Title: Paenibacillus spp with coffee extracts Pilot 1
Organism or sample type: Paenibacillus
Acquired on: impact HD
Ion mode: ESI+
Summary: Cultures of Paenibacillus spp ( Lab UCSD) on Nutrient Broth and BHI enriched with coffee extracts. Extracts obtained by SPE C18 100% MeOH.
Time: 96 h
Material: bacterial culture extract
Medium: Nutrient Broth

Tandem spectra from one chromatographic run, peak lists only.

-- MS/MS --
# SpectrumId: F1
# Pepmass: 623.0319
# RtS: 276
289.9290[7]
331.9419[14]
351.9488[9]
393.9616[23]
413.9681[15]
415.9640[14]
455.9805[21]
475.9883[24]
477.9840[39]
540.0031[100]
541.0063[9]
558.0150[32]
620.4067[7]
623.0307[81]

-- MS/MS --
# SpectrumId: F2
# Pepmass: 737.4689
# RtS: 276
665.4521[1]
679.4622[4]
680.4688[2]
737.4692[100]

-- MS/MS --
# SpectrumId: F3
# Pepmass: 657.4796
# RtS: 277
99.0432[9]
115.0416[14]
117.0567[100]
118.0611[10]
133.0539[9]
157.0956[8]
175.1069[49]
176.1107[9]
233.1562[18]
575.3825[6]
654.3442[9]
654.8427[11]
655.3676[52]
655.8814[7]

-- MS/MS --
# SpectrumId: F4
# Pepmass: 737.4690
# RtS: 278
679.4623[5]
680.4615[2]
735.3896[1]
735.9032[1]
737.4683[100]

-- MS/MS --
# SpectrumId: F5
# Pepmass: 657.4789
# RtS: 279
89.0202[7]
99.0430[10]
115.0406[18]
117.0577[72]
133.0549[7]
157.0943[22]
175.1060[31]
195.0655[5]
221.1155[5]
233.1539[16]
654.3394[19]
654.8452[21]
655.3686[100]
655.8788[8]

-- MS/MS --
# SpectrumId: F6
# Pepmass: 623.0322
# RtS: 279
289.9285[8]
331.9418[11]
351.9490[11]
393.9617[25]
413.9692[16]
415.9635[13]
455.9811[19]
475.9881[24]
477.9849[37]
540.0039[100]
541.0063[8]
558.0146[33]
620.4070[8]
623.0313[78]

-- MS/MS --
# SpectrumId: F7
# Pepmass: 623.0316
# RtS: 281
289.9290[8]
331.9418[13]
351.9492[11]
393.9615[25]
413.9702[15]
415.9652[14]
455.9821[20]
475.9887[25]
477.9842[41]
540.0035[100]
541.0071[10]
558.0153[34]
621.4180[10]
623.0312[88]

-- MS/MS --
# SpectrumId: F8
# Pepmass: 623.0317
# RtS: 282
289.9273[7]
331.9409[14]
351.9495[8]
393.9616[23]
413.9691[15]
415.9643[13]
455.9818[19]
475.9880[21]
477.9847[38]
540.0032[100]
541.0057[11]
558.0145[30]
621.4177[17]
623.0316[76]

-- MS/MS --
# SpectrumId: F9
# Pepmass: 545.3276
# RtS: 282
195.0668[2]
316.9492[2]
331.1578[4]
332.1682[1]
389.2056[3]
447.2487[2]
487.3204[22]
488.3204[10]
503.2787[5]
512.3092[2]
542.3282[3]
542.8362[3]
543.3304[2]
545.3264[100]

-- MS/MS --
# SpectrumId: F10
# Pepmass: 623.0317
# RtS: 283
289.9283[8]
331.9407[13]
351.9485[8]
393.9615[22]
413.9687[14]
415.9644[13]
455.9797[20]
475.9904[22]
477.9847[38]
540.0032[100]
541.0062[8]
558.0154[31]
621.4185[25]
623.0314[73]

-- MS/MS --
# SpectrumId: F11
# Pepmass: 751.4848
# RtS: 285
679.4622[13]
680.4651[4]
681.4678[1]
749.4006[1]
749.8994[1]
751.4846[100]

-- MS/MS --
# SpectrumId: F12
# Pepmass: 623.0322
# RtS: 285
289.9287[7]
331.9423[13]
351.9485[10]
393.9615[25]
413.9689[16]
415.9647[14]
455.9817[21]
475.9884[23]
477.9841[43]
540.0035[100]
541.0040[11]
558.0150[36]
621.4176[25]
623.0311[79]

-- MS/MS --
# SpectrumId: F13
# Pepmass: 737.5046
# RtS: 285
735.4098[1]
735.4521[1]
735.9131[1]
737.5045[100]

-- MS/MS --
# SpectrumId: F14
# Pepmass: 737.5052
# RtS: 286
735.4104[1]
737.5048[100]

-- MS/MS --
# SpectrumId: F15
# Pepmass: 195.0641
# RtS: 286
69.0021[2]
70.0227[1]
72.0372[1]
83.0202[7]
98.0233[3]
109.0040[5]
110.0364[24]
111.0203[2]
123.0100[17]
138.0354[100]
139.0384[4]
154.0452[3]
195.0639[27]

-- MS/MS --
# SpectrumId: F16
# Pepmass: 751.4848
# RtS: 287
679.4620[13]
680.4648[4]
681.4684[1]
749.4043[1]
749.9106[1]
751.4841[100]

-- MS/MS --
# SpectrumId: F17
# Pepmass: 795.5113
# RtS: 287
737.5028[4]
738.5083[1]
793.4374[1]
793.4937[1]
793.9340[1]
795.5109[100]

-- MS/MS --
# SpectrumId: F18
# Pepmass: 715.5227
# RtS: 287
59.0072[4]
99.0428[4]
115.0417[12]
117.0574[100]
118.0604[9]
133.0547[4]
157.0954[4]
175.1068[49]
176.1091[4]
233.1537[19]
291.2015[4]
712.8777[4]
713.4046[26]
713.9048[7]

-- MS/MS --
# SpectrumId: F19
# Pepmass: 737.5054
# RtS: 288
735.4507[1]
737.5046[100]

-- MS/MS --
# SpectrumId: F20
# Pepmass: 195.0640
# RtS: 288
69.0005[1]
83.0203[6]
98.0226[2]
109.0041[3]
110.0363[27]
111.0208[1]
123.0093[15]
124.0813[1]
138.0353[100]
139.0385[4]
154.0446[5]
195.0632[25]

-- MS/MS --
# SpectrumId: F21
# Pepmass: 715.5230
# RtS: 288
59.0063[5]
97.0291[4]
99.0434[5]
115.0410[14]
117.0573[100]
118.0603[9]
157.0934[9]
175.1072[53]
176.1112[5]
233.1560[18]
712.3832[8]
712.8716[6]
713.4114[33]
713.8970[8]

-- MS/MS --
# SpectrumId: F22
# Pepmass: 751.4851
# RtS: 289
679.4612[13]
680.4645[4]
681.4651[1]
749.4120[3]
749.4680[4]
749.9069[2]
751.4838[100]

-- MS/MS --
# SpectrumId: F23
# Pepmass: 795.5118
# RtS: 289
117.0206[1]
737.5042[6]
738.5110[2]
739.5091[1]
793.4363[1]
793.4945[1]
795.5115[100]

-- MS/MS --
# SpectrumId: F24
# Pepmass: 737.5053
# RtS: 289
735.4525[3]
737.5048[100]

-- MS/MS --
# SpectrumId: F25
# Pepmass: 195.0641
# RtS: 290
70.0225[2]
81.0032[2]
83.0205[8]
98.0238[2]
109.0044[3]
110.0363[24]
111.0205[1]
123.0101[14]
132.9275[1]
138.0354[100]
139.0380[3]
154.0453[3]
195.0638[24]

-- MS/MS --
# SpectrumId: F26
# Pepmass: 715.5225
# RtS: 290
99.0435[7]
115.0415[20]
117.0570[100]
118.0605[8]
157.0929[16]
175.1070[51]
176.1098[5]
233.1549[17]
633.4161[4]
711.9551[4]
712.3873[17]
712.8853[13]
713.4115[69]
713.8821[7]

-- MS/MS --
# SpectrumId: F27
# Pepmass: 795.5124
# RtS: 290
157.0929[1]
195.0598[1]
295.0913[1]
713.3980[1]
737.5030[7]
738.5040[3]
739.5195[1]
792.4406[1]
793.4335[1]
793.4969[9]
793.9360[1]
795.5118[100]

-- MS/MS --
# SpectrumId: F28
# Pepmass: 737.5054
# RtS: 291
735.4564[4]
737.5050[100]

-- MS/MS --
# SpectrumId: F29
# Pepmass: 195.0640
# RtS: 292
69.0017[1]
83.0206[7]
98.0229[2]
109.0040[5]
110.0365[30]
111.0191[1]
123.0099[16]
124.0798[2]
138.0354[100]
139.0385[5]
154.0435[2]
195.0636[26]

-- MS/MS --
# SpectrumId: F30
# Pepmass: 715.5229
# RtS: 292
97.0268[10]
99.0422[8]
115.0424[17]
117.0569[80]
118.0600[13]
145.0922[7]
157.0945[10]
175.1064[26]
195.0661[8]
712.3829[45]
712.8767[24]
713.0700[12]
713.4061[100]
713.8911[10]
